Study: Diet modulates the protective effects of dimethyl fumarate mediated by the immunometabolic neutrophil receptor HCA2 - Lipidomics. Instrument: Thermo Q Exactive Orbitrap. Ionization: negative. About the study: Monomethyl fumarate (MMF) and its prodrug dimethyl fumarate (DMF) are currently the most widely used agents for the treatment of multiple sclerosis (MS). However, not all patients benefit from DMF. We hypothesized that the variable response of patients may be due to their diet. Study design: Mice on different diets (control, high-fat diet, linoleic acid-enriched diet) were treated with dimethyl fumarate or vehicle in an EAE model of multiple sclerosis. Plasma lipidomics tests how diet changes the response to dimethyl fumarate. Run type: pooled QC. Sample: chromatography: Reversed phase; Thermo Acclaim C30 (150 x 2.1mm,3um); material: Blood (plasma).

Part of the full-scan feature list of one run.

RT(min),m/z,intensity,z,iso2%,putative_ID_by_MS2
2.67,1602.9909,3.5e6,1,43,
2.67,1151.6478,2.6e6,1,-,
2.67,526.3138,1.5e6,-,-,
2.67,1671.9835,1.1e6,1,-,
2.67,608.3557,9.0e5,-,-,
2.67,554.3005,7.9e5,-,-,
2.71,476.2773,4.2e6,1,-,LPE 18:2; C23H44NO7P [M-H]-
2.71,1219.6344,9.0e5,1,-,
2.75,534.2826,3.5e6,1,6,
2.85,552.3297,6.7e5,1,-,
2.93,590.3456,9.3e6,1,8,
2.93,530.3242,6.2e6,1,5,
2.93,614.3454,5.8e6,1,8,
2.93,554.3241,3.9e6,1,-,
2.97,339.1990,1.5e6,1,-,
3.11,540.3298,2.1e8,1,5,
3.11,480.3087,6.6e7,1,5,
3.11,1035.6621,3.1e7,1,21,
3.11,1530.9920,8.1e6,1,-,
3.11,255.2326,3.1e6,1,-,
3.11,1103.6489,3.0e6,1,-,
3.11,608.3173,2.4e6,1,-,
3.11,1598.9756,2.1e6,1,-,
3.11,554.3450,1.8e6,1,-,
3.11,1085.6764,1.3e6,1,-,
3.11,530.3014,1.1e6,-,-,
3.11,1171.6363,1.1e6,-,-,
3.11,1666.9670,6.6e5,-,-,
3.17,1557.0062,1.7e6,1,41,
3.17,1624.9935,7.1e5,1,-,
3.22,1061.6778,8.2e6,1,16,
3.22,452.2775,3.8e6,1,-,LPE 16:0; C21H44NO7P [M-H]-
3.22,1068.7220,2.6e6,1,-,
3.22,1129.6646,1.8e6,1,-,
3.26,566.3453,8.4e7,1,6,LPC 18:1; C26H52NO7P [M+HCOO]-
3.26,506.3241,4.6e7,1,5,
3.26,573.3892,2.1e7,1,7,
3.26,513.3679,1.3e7,1,-,
3.26,1087.6928,7.9e6,1,17,
3.26,510.2826,4.9e6,1,-,
3.26,1094.7366,4.4e6,1,21,
3.26,281.2479,3.8e6,1,-,
3.26,1609.0349,1.6e6,-,-,
3.26,572.3830,1.5e6,-,-,
3.26,1583.0235,1.3e6,1,-,
3.26,288.2919,1.2e6,-,-,
3.26,580.3607,7.9e5,-,-,
3.26,556.3394,6.7e5,-,-,
3.32,1155.6804,2.0e6,1,12,
3.32,634.3329,1.7e6,1,-,
3.32,1162.7240,1.0e6,1,-,
3.32,1223.6665,8.8e5,1,-,
3.36,485.3369,5.6e6,1,-,
3.36,543.3424,5.1e6,1,-,
3.36,478.2929,3.3e6,1,-,LPE 18:1; C23H46NO7P [M-H]-
3.36,473.2813,9.6e5,-,-,
3.36,1006.6852,9.4e5,-,-,
3.36,702.3204,6.7e5,1,-,
3.40,536.2985,2.5e6,1,-,
3.40,584.3559,7.0e5,-,-,
3.49,592.3615,1.9e6,1,6,LPC 20:2; C28H54NO7P [M+HCOO]-
3.49,532.3402,1.4e6,1,6,C27H51NO7P-
3.49,655.4212,8.6e5,1,14,
3.58,466.3298,1.3e6,1,3,C23H49NO6P-
3.58,526.3510,1.0e6,1,5,C25H53NO8P-
3.63,554.3460,2.2e6,1,7,
3.63,494.3250,9.9e5,1,4,C24H49NO7P-
3.67,660.1680,1.6e6,1,9,
3.67,570.1721,1.1e6,1,7,
3.67,602.1622,6.8e5,1,8,
3.73,492.3459,6.3e5,1,-,
3.77,599.3203,1.1e6,1,7,LPI 18:0; C27H53O12P [M-H]-
3.94,772.3241,6.7e5,-,-,
3.96,1296.6896,7.3e5,1,-,
4.00,568.3615,1.6e8,1,6,
4.00,508.3401,9.7e7,1,5,
4.00,1091.7246,2.4e7,1,23,
4.00,1615.0856,7.3e6,1,40,
4.00,283.2637,7.2e6,1,2,
4.00,1159.7120,6.0e6,1,22,
4.00,636.3489,4.2e6,1,7,
4.00,1683.0745,3.5e6,1,38,
4.00,1227.6984,3.0e6,1,22,
4.00,2138.4439,2.6e6,1,82,
4.00,1751.0606,1.7e6,1,49,
4.00,2206.4302,1.6e6,1,92,
4.00,582.3773,1.3e6,1,-,
4.00,1819.0492,9.5e5,1,36,
4.00,558.3325,8.7e5,1,22,
4.00,2274.4121,8.6e5,1,-,
4.00,1081.6961,6.9e5,1,53,
4.00,2731.7833,6.9e5,-,-,
4.04,538.3146,8.2e6,1,-,
4.04,594.3770,2.7e6,1,9,LPC 20:1; C28H56NO7P [M+HCOO]-
4.04,568.4081,6.6e5,-,-,
4.08,480.3091,6.8e6,1,4,
4.08,534.3560,1.9e6,1,-,
4.08,704.3370,1.5e6,-,-,
4.08,1003.6732,1.2e6,1,-,
4.08,1295.6860,1.1e6,-,-,
